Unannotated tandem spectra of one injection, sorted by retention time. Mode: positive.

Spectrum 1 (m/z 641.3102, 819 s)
70.0686|17.4
199.0732|39.1
209.0920|24.1
263.1375|81.0
345.1374|20.6
360.1945|100.0
537.2566|25.7
538.2596|38.6
623.1910|20.8
641.3041|52.7

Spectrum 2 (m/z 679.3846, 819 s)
183.1500|44.6
211.1459|24.3
325.2274|23.0
338.1582|68.8
422.2455|37.6
423.2265|29.5
450.2369|32.1
451.2520|57.5
563.2921|18.9
564.3278|100.0

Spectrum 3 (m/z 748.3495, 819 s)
296.1577|36.4
306.1471|54.3
482.2213|31.0
537.2664|65.4
565.2576|53.7
583.2659|88.6
730.3232|64.8
730.3478|68.7
730.3709|38.1
748.3531|100.0

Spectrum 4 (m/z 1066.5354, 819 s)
244.1251|30.3
469.2376|66.0
470.2312|19.7
471.2355|19.7
598.2886|18.2
713.3737|22.1
714.3778|44.2
823.4017|27.3
1048.4990|18.7
1066.5204|100.0

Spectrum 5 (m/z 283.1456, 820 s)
149.1285|19.1
181.1291|5.3
186.1452|16.0
198.0558|46.9
200.0680|11.1
225.0681|5.9
239.0860|100.0
240.0782|75.9
240.0937|42.5

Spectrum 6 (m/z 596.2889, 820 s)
70.0660|15.5
120.0836|26.1
303.1419|18.5
377.1650|20.6
377.1888|69.5
378.1765|59.3
434.1255|22.1
483.2118|17.5
578.2582|31.9
596.2939|100.0

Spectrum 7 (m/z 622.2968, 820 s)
195.0772|4.4
227.1041|4.8
263.1310|3.8
386.1131|4.7
480.2058|3.5
509.2047|5.3
604.1347|5.8
604.2769|9.7
604.3307|17.5
622.2974|100.0

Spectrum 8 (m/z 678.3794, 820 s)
183.1493|52.9
211.1413|10.5
229.1477|7.8
240.0902|12.7
337.1479|45.9
422.2291|26.8
422.2473|24.7
439.2900|13.0
450.2319|91.7
563.3164|100.0

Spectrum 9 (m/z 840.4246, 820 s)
217.1351|8.2
226.1179|6.2
227.1024|7.7
244.1281|55.7
353.1789|12.9
469.2404|7.6
488.2552|28.8
569.2957|7.2
597.3001|10.5
840.4247|100.0

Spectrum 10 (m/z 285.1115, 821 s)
153.0717|48.4
154.0792|26.0
161.0599|26.5
165.0685|100.0
181.0592|30.8
193.0627|30.9
210.0603|62.5
221.0542|38.9
225.0893|45.1
253.0811|78.8

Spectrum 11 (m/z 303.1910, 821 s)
69.0736|44.0
86.1023|31.6
88.0369|28.4
141.0629|62.9
144.1020|100.0
156.0795|56.7
189.1115|41.6
200.0968|32.1
261.0952|73.4
303.1886|65.9

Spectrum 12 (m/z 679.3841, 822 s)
183.1500|30.1
184.1538|12.1
240.1035|13.8
325.2237|28.1
337.1404|24.5
407.2626|15.0
423.2501|32.0
451.2323|92.6
564.3123|100.0
564.3459|14.1

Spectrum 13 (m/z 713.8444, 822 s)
70.0696|30.7
209.0974|4.4
226.1157|13.8
244.1273|100.0
245.1102|33.5
245.1412|9.6
470.2336|6.6

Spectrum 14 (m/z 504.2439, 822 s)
86.0968|70.3
166.0831|20.8
183.1093|16.0
226.0763|32.3
246.1066|27.0
294.1482|29.5
311.1748|100.0
375.6718|12.5
383.1653|12.6
441.2103|40.6

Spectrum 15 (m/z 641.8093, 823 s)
70.0667|11.0
86.0959|18.4
239.1154|13.6
263.1448|39.3
264.1436|21.4
360.1924|100.0
361.1791|16.7
361.1939|39.7
369.1505|16.9
409.2014|26.7

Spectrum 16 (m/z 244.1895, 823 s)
55.0561|29.9
67.0513|5.5
85.0664|27.9
91.0517|38.5
95.0476|32.7
113.0594|100.0
156.1335|16.8
198.1839|70.9

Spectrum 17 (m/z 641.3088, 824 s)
217.1367|15.6
239.1167|12.3
263.1331|11.8
263.1505|25.7
352.1149|9.9
360.1942|100.0
426.2372|10.9
519.2407|16.6
597.2656|9.7
641.3035|35.2

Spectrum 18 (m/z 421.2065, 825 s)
70.0668|27.3
86.0950|39.2
120.0802|100.0
181.0968|43.9
209.0862|61.1
209.0976|67.1
244.1272|36.7
245.1171|73.5
262.1846|30.4
403.1562|37.7

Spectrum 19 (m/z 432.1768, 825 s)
82.0686|62.9
110.0625|69.9
120.0817|79.3
166.0883|89.5
201.1193|61.6
211.1120|79.9
239.0976|62.2
239.1118|71.6
368.1558|100.0
386.2061|45.5

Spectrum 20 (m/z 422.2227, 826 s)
70.0697|3.5
181.0560|5.6
210.0708|6.8
245.1215|6.5
309.1412|37.5
318.1373|7.4
319.1891|5.6
378.1984|12.1
404.2141|8.4
422.2212|100.0

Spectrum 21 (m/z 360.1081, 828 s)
134.0602|25.5
163.0347|28.1
240.1031|35.6
244.0992|84.9
268.0922|39.1
270.1187|44.0
314.1090|100.0
342.0830|21.2
342.1132|28.3
360.1128|97.8

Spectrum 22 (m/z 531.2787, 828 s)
70.0669|19.1
144.1036|30.3
178.0855|16.9
263.1243|17.9
263.1409|51.3
275.1428|21.0
360.1853|40.4
360.2025|18.0
381.3195|18.5
531.2748|100.0

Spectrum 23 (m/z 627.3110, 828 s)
70.0662|8.9
120.0792|11.0
158.0811|14.0
175.1082|24.9
245.1252|5.7
255.1323|14.0
272.1603|100.0
419.2076|12.1
419.2347|40.6
627.3099|57.1

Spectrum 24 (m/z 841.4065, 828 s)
120.0796|10.5
233.1622|13.9
245.1112|8.5
328.1655|17.7
356.1615|11.9
389.2197|8.0
441.2472|29.9
469.2458|21.0
597.3005|100.0
841.4144|53.3

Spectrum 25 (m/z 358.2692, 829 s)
72.0831|6.0
86.0978|100.0
136.0365|5.9
182.0713|5.4
199.1787|74.0
227.1455|4.5
227.1747|33.2
229.0766|4.6
245.1830|20.5
341.0990|10.2

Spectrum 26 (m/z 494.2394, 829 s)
86.0939|4.2
181.0736|17.3
181.0834|4.1
209.0713|100.0
238.0957|45.5
266.0904|44.3
361.1495|11.5
379.1626|26.5
379.1907|17.7

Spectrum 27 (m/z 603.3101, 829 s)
262.0786|3.4
265.0627|13.1
347.1591|4.2
361.1934|8.5
393.1849|4.4
460.2631|8.3
506.2400|4.0
506.2662|10.8
586.1979|7.2
603.3052|100.0

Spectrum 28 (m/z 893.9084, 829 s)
226.1192|25.8
279.1334|98.9
280.1364|36.1
389.1779|21.3
598.2726|19.0
719.3470|47.4
721.3354|20.8
822.3928|19.8
824.3477|26.0
893.9087|100.0

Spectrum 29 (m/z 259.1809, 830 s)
72.0833|11.8
86.0969|12.3
128.0621|58.4
143.0840|52.8
158.0954|15.9
172.1087|19.9
188.1133|13.0
200.1068|89.1
224.1483|18.0
242.1503|100.0

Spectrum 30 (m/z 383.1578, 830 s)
139.0420|9.5
199.1497|6.8
240.1066|8.1
268.0921|23.8
286.1050|100.0
287.1776|5.5
319.1849|6.5
319.1946|4.3
355.1703|4.6
365.1519|16.2

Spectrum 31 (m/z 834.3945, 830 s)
240.0970|23.1
263.1413|38.7
314.1711|21.1
342.1770|16.6
360.1873|100.0
496.2235|15.0
813.3710|82.9
813.4150|21.3
814.3652|17.0
814.3954|25.5

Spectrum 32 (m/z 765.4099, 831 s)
173.1295|27.0
227.1020|12.9
244.1242|12.0
381.2221|43.4
409.2091|79.2
409.2269|24.2
522.2809|70.1
522.3066|15.6
650.3372|100.0
650.3705|32.7

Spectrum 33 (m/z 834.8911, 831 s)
263.1331|14.3
332.1657|11.7
351.1418|9.0
360.1900|100.0
361.2039|9.1
497.1848|10.7
497.2254|19.7
558.2776|11.4
575.2921|15.4
814.3711|13.7

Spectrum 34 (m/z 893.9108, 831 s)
227.1228|21.9
279.1303|67.8
429.2217|18.1
441.2117|30.5
719.3665|17.6
720.3166|23.4
823.3642|25.0
824.3721|52.2
890.1956|17.4
893.9145|100.0

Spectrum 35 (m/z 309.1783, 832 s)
117.0700|29.4
154.0815|25.3
165.0869|26.2
177.1008|13.6
178.0802|27.2
182.0828|36.7
189.0611|46.7
196.0907|100.0
235.1160|10.4
281.1020|22.8

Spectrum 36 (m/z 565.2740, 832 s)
181.0811|10.3
209.0709|78.1
226.1000|35.1
309.1354|48.2
337.1167|13.1
337.1356|45.7
422.2491|8.4
450.1807|6.5
450.2102|17.3
565.2675|100.0

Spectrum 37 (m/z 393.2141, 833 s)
70.0690|100.0
136.0780|41.9
149.0215|54.8
150.0315|29.3
171.0702|70.5
171.1119|47.0
181.0953|36.3
199.1158|25.4
263.1366|38.9
375.1454|58.0

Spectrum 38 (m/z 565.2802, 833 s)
209.0723|100.0
226.0954|58.1
226.1171|8.9
309.1259|31.3
309.1420|27.9
337.1305|92.5
450.1991|37.8
450.2274|18.9
547.2137|23.2
547.2493|13.9

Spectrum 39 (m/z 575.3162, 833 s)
70.0662|11.1
183.0733|16.2
200.1047|44.2
211.1449|10.3
263.1356|100.0
313.1811|11.0
313.1907|14.0
376.2204|34.4
557.2574|16.7
575.3086|70.9

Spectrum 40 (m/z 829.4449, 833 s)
169.1364|4.9
197.1320|3.5
263.1392|7.3
268.1746|3.9
334.1818|4.2
397.2006|2.9
530.2979|9.1
567.3033|12.1
567.3298|10.4
829.4333|100.0

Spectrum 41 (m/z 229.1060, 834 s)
75.0216|6.0
77.0386|10.6
128.0474|74.8
155.0598|100.0
156.0424|40.3
168.0318|4.5
183.0531|88.7
211.0492|22.7
211.0989|8.4

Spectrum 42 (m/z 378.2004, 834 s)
70.0691|26.1
107.0525|17.2
120.0886|20.5
144.1036|100.0
207.1075|33.0
207.1184|18.0
247.0983|26.2
265.1167|57.6
289.1839|21.2
360.1665|63.2

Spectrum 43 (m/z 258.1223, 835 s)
69.0349|17.2
112.0718|60.0
128.0609|11.7
130.0683|17.7
147.0583|9.4
173.0711|88.3
212.1051|15.1
212.1184|22.6
225.0863|36.9
240.1082|100.0

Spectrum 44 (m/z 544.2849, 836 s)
70.0666|57.3
211.1402|29.1
226.1166|50.9
263.1407|100.0
264.1364|29.7
340.1987|28.9
374.2068|45.5
486.2429|19.2
486.2553|15.4
488.2553|27.0

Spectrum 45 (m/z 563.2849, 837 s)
72.0825|19.8
178.0821|31.2
312.0995|27.5
336.1229|100.0
337.1431|28.6
353.1444|14.6
403.1930|62.6
450.1881|33.1
450.2127|99.2
533.2211|72.0

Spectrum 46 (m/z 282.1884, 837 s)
70.0671|40.1
71.0727|12.9
72.0832|13.0
97.0656|10.6
100.0742|18.4
156.1355|48.5
157.1423|100.0
167.1274|16.8
254.2021|14.6
282.1884|76.7

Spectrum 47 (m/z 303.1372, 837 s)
84.0472|14.9
143.0731|29.1
158.0884|24.0
158.1003|40.7
168.0800|17.0
171.1186|14.6
199.1051|56.9
227.1427|19.9
255.1374|100.0
303.1346|17.7

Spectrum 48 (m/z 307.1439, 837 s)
144.0770|9.5
154.0644|9.1
202.0827|11.6
217.0901|11.6
218.0942|11.2
229.0865|9.0
230.0938|27.2
243.0980|12.2
244.1087|100.0
290.1124|18.7

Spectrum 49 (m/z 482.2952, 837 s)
70.0674|24.0
115.0860|13.9
144.1022|22.1
198.1243|21.1
226.0939|6.1
226.1151|71.6
250.1414|6.5
257.1818|13.1
339.2009|100.0
482.2950|41.9

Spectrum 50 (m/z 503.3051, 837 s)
86.0954|49.0
118.0519|22.5
202.0802|16.1
220.1316|22.4
227.1754|17.0
231.1282|100.0
231.1409|17.2
245.1837|88.5
259.1281|54.6
372.1966|14.5

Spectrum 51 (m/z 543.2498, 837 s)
70.0667|48.0
136.0791|34.8
181.0994|33.2
226.1178|57.3
227.1004|55.8
263.1397|100.0
390.1729|18.3
452.2066|32.8
463.2050|57.6
543.2455|38.4

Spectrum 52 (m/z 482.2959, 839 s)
70.0663|18.9
144.0983|28.3
157.0571|10.3
217.1314|9.1
226.1175|100.0
257.1826|39.5
297.1118|21.2
332.1246|15.0
339.1796|7.6
339.2025|58.6

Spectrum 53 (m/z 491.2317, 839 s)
70.0666|18.1
86.0973|7.2
199.1835|4.2
265.0665|100.0

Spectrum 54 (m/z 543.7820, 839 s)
70.0676|43.6
136.0745|32.5
226.1183|53.9
227.0965|11.0
263.1373|100.0
264.1378|12.9
278.1465|12.2
344.1577|9.0
451.2130|12.9
453.2058|13.0

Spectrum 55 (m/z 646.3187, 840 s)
70.0672|30.5
183.1547|17.0
245.1136|30.0
337.1518|16.9
337.1656|33.9
447.2108|26.6
465.1993|27.1
465.2286|19.9
628.3543|16.8
646.3146|100.0

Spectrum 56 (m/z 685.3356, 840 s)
144.0788|10.0
171.0894|13.4
245.1118|14.2
246.1167|9.3
327.1370|10.2
328.1461|26.6
440.2282|14.3
441.2193|13.4
441.2420|16.5
685.3260|100.0

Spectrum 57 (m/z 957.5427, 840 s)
295.1265|4.6
426.2358|4.2
479.2602|5.9
575.2530|6.4
575.2728|18.5
575.2989|16.1
608.3917|5.0
939.4537|4.1
953.1614|6.2
957.5419|100.0

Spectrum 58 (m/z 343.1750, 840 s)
70.0674|43.8
139.0547|26.7
143.0719|30.5
144.0802|100.0
154.0653|28.1
171.0897|37.1
188.1057|38.9
198.0894|35.9
200.1035|52.1
343.1732|94.1

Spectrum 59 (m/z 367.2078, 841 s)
122.0338|6.4
137.0593|5.7
198.0312|5.5
203.0805|4.2
281.1068|6.5
294.1435|11.7
326.0392|7.0
349.1104|3.6
349.2146|5.5
367.2050|100.0

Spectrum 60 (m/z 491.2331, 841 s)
70.0681|22.9
86.0986|13.3
120.0836|5.4
220.1302|4.2
261.0600|4.5
265.0656|100.0
447.2242|4.5
491.2287|31.2

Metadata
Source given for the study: vinegar
Mass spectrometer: Agilent 5977B,  TripleTOF5600
Material: commercial vinegar
Dataset: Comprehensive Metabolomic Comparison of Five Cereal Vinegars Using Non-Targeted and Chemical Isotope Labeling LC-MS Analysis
